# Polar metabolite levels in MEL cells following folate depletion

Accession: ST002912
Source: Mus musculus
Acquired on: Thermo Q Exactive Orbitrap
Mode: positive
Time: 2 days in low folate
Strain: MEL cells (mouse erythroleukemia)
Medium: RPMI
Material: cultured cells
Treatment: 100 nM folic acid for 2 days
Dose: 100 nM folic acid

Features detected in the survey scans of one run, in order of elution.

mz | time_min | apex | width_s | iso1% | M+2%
290.884 | 18.89 | 1.4e5 | 7 | - | -
586.785 | 18.89 | 1.3e5 | 9 | - | -
531.816 | 18.89 | 9.1e4 | 6 | - | -
242.914 | 18.89 | 8.3e4 | 13 | - | -
250.932 | 18.89 | 7.5e4 | 3 | - | -
173.078 | 18.89 | 7.0e4 | 6 | - | -
128.915 | 18.91 | 2.2e5 | 6 | - | -
226.936 | 18.91 | 1.1e5 | 6 | - | -
440.828 | 18.91 | 1.1e5 | 7 | - | -
253.923 | 18.91 | 9.5e4 | 5 | - | -
128.944 | 18.94 | 3.0e5 | 23 | - | -
168.938 | 18.94 | 2.4e5 | 13 | - | -
537.874 | 18.94 | 1.5e5 | 3 | - | -
254.932 | 18.94 | 8.5e4 | 10 | - | -
128.963 | 18.96 | 1.8e5 | 9 | - | -
378.904 | 18.96 | 1.2e5 | 10 | - | -
478.833 | 18.96 | 9.7e4 | 4 | - | -
652.756 | 18.96 | 8.4e4 | 10 | - | -
274.787 | 18.96 | 7.7e4 | 3 | - | -
443.836 | 18.96 | 7.2e4 | 7 | - | -
528.834 | 18.96 | 7.1e4 | 4 | - | -
128.957 | 18.98 | 8.5e5 | 13 | - | -
621.855 | 18.98 | 4.1e5 | 26 | - | -
91.743 | 18.98 | 2.2e5 | 10 | - | -
546.793 | 18.98 | 2.0e5 | 34 | - | -
250.891 | 18.98 | 1.6e5 | 6 | - | -
480.821 | 18.98 | 1.5e5 | 27 | - | -
84.963 | 18.98 | 1.5e5 | 7 | - | -
418.871 | 18.98 | 1.5e5 | 4 | - | -
529.356 | 18.98 | 1.3e5 | 5 | - | -
261.130 | 18.98 | 1.2e5 | 10 | - | -
358.881 | 18.98 | 1.1e5 | 4 | - | -
313.143 | 18.98 | 9.2e4 | 4 | - | -
340.853 | 18.98 | 9.1e4 | 4 | - | -
292.907 | 18.98 | 8.5e4 | 9 | - | -
332.869 | 18.98 | 8.4e4 | 7 | - | -
360.890 | 18.98 | 7.7e4 | 7 | - | -
498.356 | 19.01 | 1.6e5 | 4 | - | -
660.777 | 19.01 | 1.3e5 | 6 | - | -
256.058 | 19.01 | 8.2e4 | 6 | - | -
509.347 | 19.01 | 1.4e5 | 11 | - | -
488.839 | 19.03 | 4.9e5 | 21 | - | -
128.914 | 19.03 | 4.9e5 | 7 | - | -
444.873 | 19.03 | 3.7e5 | 3 | - | -
602.348 | 19.03 | 2.4e5 | 26 | - | -
359.896 | 19.03 | 2.2e5 | 4 | - | -
781.802 | 19.03 | 2.1e5 | 11 | - | -
708.810 | 19.03 | 1.9e5 | 7 | - | -
398.840 | 19.03 | 1.0e5 | 16 | - | -
274.789 | 19.03 | 9.7e4 | 4 | - | -
434.856 | 19.03 | 8.5e4 | 6 | - | -
169.949 | 19.05 | 6.0e5 | 30 | - | -
910.720 | 19.05 | 4.5e5 | 20 | - | -
637.795 | 19.05 | 4.0e5 | 21 | 60 | -
531.832 | 19.05 | 3.4e5 | 21 | - | -
644.338 | 19.05 | 3.1e5 | 10 | - | -
759.320 | 19.05 | 3.1e5 | 14 | - | -
837.726 | 19.05 | 2.9e5 | 18 | - | -
234.901 | 19.05 | 2.6e5 | 28 | - | -
613.337 | 19.05 | 2.5e5 | 20 | - | -
697.820 | 19.05 | 2.5e5 | 9 | - | -
721.776 | 19.05 | 2.1e5 | 21 | - | -
792.294 | 19.05 | 1.9e5 | 6 | - | -
859.710 | 19.05 | 1.9e5 | 9 | - | -
579.864 | 19.05 | 1.9e5 | 11 | - | -
466.886 | 19.05 | 1.9e5 | 23 | - | -
560.356 | 19.05 | 1.7e5 | 7 | - | -
70.315 | 19.05 | 1.3e5 | 17 | - | -
542.821 | 19.05 | 1.1e5 | 6 | - | -
504.849 | 19.05 | 1.1e5 | 4 | - | -
319.894 | 19.05 | 9.7e4 | 7 | - | -
316.905 | 19.05 | 8.6e4 | 4 | - | -
420.866 | 19.06 | 8.7e5 | 24 | - | -
398.884 | 19.06 | 4.9e5 | 23 | - | -
484.843 | 19.06 | 1.6e5 | 36 | - | -
360.922 | 19.06 | 7.3e4 | 9 | - | -
758.819 | 19.08 | 8.4e5 | 23 | - | -
937.775 | 19.08 | 7.9e5 | 11 | - | -
466.840 | 19.08 | 5.7e5 | 23 | 21 | -
740.783 | 19.08 | 5.1e5 | 16 | - | -
274.897 | 19.08 | 4.8e5 | 10 | - | -
954.683 | 19.08 | 4.8e5 | 18 | - | -
382.879 | 19.08 | 4.7e5 | 22 | - | -
455.864 | 19.08 | 4.7e5 | 14 | - | -
677.812 | 19.08 | 4.4e5 | 20 | - | -
897.756 | 19.08 | 4.4e5 | 17 | - | -
274.894 | 19.08 | 4.3e5 | 27 | - | -
426.868 | 19.08 | 4.0e5 | 17 | - | -
932.702 | 19.08 | 4.0e5 | 20 | - | -
770.312 | 19.08 | 3.6e5 | 18 | 56 | -
870.700 | 19.08 | 3.4e5 | 17 | - | -
340.860 | 19.08 | 2.8e5 | 22 | - | -
475.873 | 19.08 | 2.6e5 | 18 | - | -
340.864 | 19.08 | 2.5e5 | 14 | - | -
876.275 | 19.08 | 2.4e5 | 6 | - | -
865.283 | 19.08 | 2.3e5 | 14 | - | -
300.645 | 19.08 | 2.2e5 | 5 | - | -
532.832 | 19.08 | 2.0e5 | 17 | - | -
357.908 | 19.08 | 2.0e5 | 14 | - | -
593.330 | 19.08 | 1.9e5 | 17 | - | -
